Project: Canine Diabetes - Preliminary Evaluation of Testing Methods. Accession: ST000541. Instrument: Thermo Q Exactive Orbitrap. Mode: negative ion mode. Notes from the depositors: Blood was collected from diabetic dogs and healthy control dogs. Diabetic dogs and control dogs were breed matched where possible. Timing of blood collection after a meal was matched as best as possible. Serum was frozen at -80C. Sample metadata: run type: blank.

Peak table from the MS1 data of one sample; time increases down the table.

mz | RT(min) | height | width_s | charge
94.925 | 9.58 | 4.9e4 | 36 | -
90.980 | 9.58 | 3.7e4 | 64 | -
93.007 | 9.59 | 1.0e5 | 5 | -
83.036 | 9.59 | 2.9e4 | 115 | -
94.925 | 9.62 | 4.9e4 | 17 | -
343.212 | 9.64 | 1.2e5 | 3 | 1
316.948 | 9.64 | 5.8e4 | 308 | -
98.024 | 9.65 | 6.2e4 | 4 | -
170.944 | 9.66 | 1.0e5 | 317 | -
148.950 | 9.67 | 2.7e4 | 192 | -
93.007 | 9.68 | 9.8e4 | 1 | -
199.097 | 9.68 | 4.8e4 | 3 | 1
189.113 | 9.69 | 7.4e4 | 15 | -
96.960 | 9.69 | 5.0e4 | 100 | -
237.113 | 9.69 | 1.5e5 | 3 | 1
171.103 | 9.69 | 7.1e4 | 16 | 1
98.024 | 9.71 | 6.6e4 | 4 | -
92.975 | 9.71 | 3.5e4 | 10 | -
160.976 | 9.72 | 3.3e4 | 273 | -
467.286 | 9.72 | 2.7e4 | 2 | -
378.918 | 9.75 | 5.8e4 | 251 | -
98.024 | 9.76 | 6.7e4 | 4 | -
155.071 | 9.76 | 2.5e4 | 6 | -
92.928 | 9.80 | 6.7e4 | 2 | -
244.985 | 9.80 | 3.0e4 | 20 | -
98.024 | 9.82 | 6.9e4 | 2 | -
92.928 | 9.83 | 7.0e4 | 4 | -
127.076 | 9.83 | 4.3e4 | 7 | -
130.984 | 9.84 | 2.7e4 | 240 | -
93.007 | 9.85 | 1.0e5 | 4 | -
223.095 | 9.85 | 8.7e4 | 2 | 1
92.975 | 9.91 | 3.6e4 | 11 | -
343.212 | 9.94 | 1.6e5 | 3 | 1
185.082 | 9.94 | 2.6e4 | 4 | -
136.910 | 9.94 | 5.6e4 | 364 | -
213.056 | 9.95 | 2.9e4 | 3 | -
122.036 | 9.95 | 5.7e4 | 1 | -
163.062 | 9.95 | 3.4e4 | 1 | -
148.052 | 9.95 | 2.8e4 | 1 | -
152.047 | 9.95 | 2.6e4 | 1 | -
140.047 | 9.95 | 2.5e4 | 1 | -
241.108 | 9.96 | 1.1e5 | 2 | 1
93.007 | 9.96 | 9.8e4 | 4 | -
239.092 | 9.97 | 3.3e4 | 3 | -
137.024 | 9.99 | 1.3e5 | 12 | -
155.071 | 10.01 | 4.8e4 | 5 | -
228.160 | 10.02 | 9.6e4 | 2 | 1
98.024 | 10.02 | 7.2e4 | 16 | -
152.047 | 10.02 | 2.4e4 | 2 | -
193.090 | 10.03 | 3.1e4 | 7 | -
93.007 | 10.04 | 1.1e5 | 4 | -
211.097 | 10.05 | 4.5e4 | 3 | -
91.030 | 10.06 | 3.6e4 | 34 | -
415.232 | 10.06 | 2.5e4 | 2 | -
93.007 | 10.06 | 1.0e5 | 4 | -
83.036 | 10.08 | 3.0e4 | 10 | -
253.108 | 10.09 | 4.8e4 | 3 | 1
98.024 | 10.11 | 7.1e4 | 3 | 1
88.988 | 10.12 | 1.2e5 | 2 | -
122.036 | 10.14 | 5.2e4 | 3 | -
163.062 | 10.14 | 2.9e4 | 3 | -
93.007 | 10.15 | 1.0e5 | 3 | -
309.101 | 10.15 | 2.6e4 | 5 | 1
122.036 | 10.18 | 1.1e5 | 1 | -
107.036 | 10.18 | 9.5e4 | 1 | -
145.052 | 10.18 | 9.0e4 | 1 | -
136.052 | 10.18 | 8.2e4 | 1 | -
134.036 | 10.18 | 7.0e4 | 3 | -
163.063 | 10.18 | 5.8e4 | 1 | -
124.052 | 10.18 | 5.7e4 | 3 | -
125.036 | 10.18 | 5.4e4 | 2 | -
148.052 | 10.18 | 5.2e4 | 1 | -
107.025 | 10.18 | 5.0e4 | 1 | -
113.035 | 10.18 | 4.8e4 | 3 | -
152.047 | 10.18 | 4.1e4 | 1 | -
140.047 | 10.18 | 3.9e4 | 1 | -
108.020 | 10.18 | 3.9e4 | 1 | -
121.052 | 10.18 | 3.4e4 | 2 | -
149.047 | 10.18 | 3.0e4 | 1 | -
121.041 | 10.18 | 3.0e4 | 3 | -
127.051 | 10.18 | 2.8e4 | 2 | -
239.092 | 10.18 | 2.8e4 | 5 | -
150.067 | 10.18 | 2.6e4 | 1 | -
164.047 | 10.18 | 2.4e4 | 1 | -
123.056 | 10.18 | 2.4e4 | 2 | -
533.130 | 10.20 | 6.1e4 | 2 | 1
523.102 | 10.20 | 2.4e4 | 2 | -
446.906 | 10.20 | 2.5e4 | 168 | -
98.024 | 10.21 | 7.5e4 | 5 | -
94.925 | 10.22 | 4.7e4 | 160 | -
93.007 | 10.23 | 1.0e5 | 65 | -
181.087 | 10.24 | 3.5e4 | 3 | -
141.031 | 10.24 | 5.8e4 | 46 | -
113.017 | 10.25 | 2.6e4 | 23 | -
159.103 | 10.25 | 4.7e4 | 6 | -
200.965 | 10.26 | 3.2e4 | 28 | -
88.004 | 10.26 | 1.5e5 | 65 | -
107.025 | 10.26 | 1.4e5 | 65 | 1
108.020 | 10.26 | 9.9e4 | 46 | -
98.024 | 10.26 | 9.1e4 | 9 | -
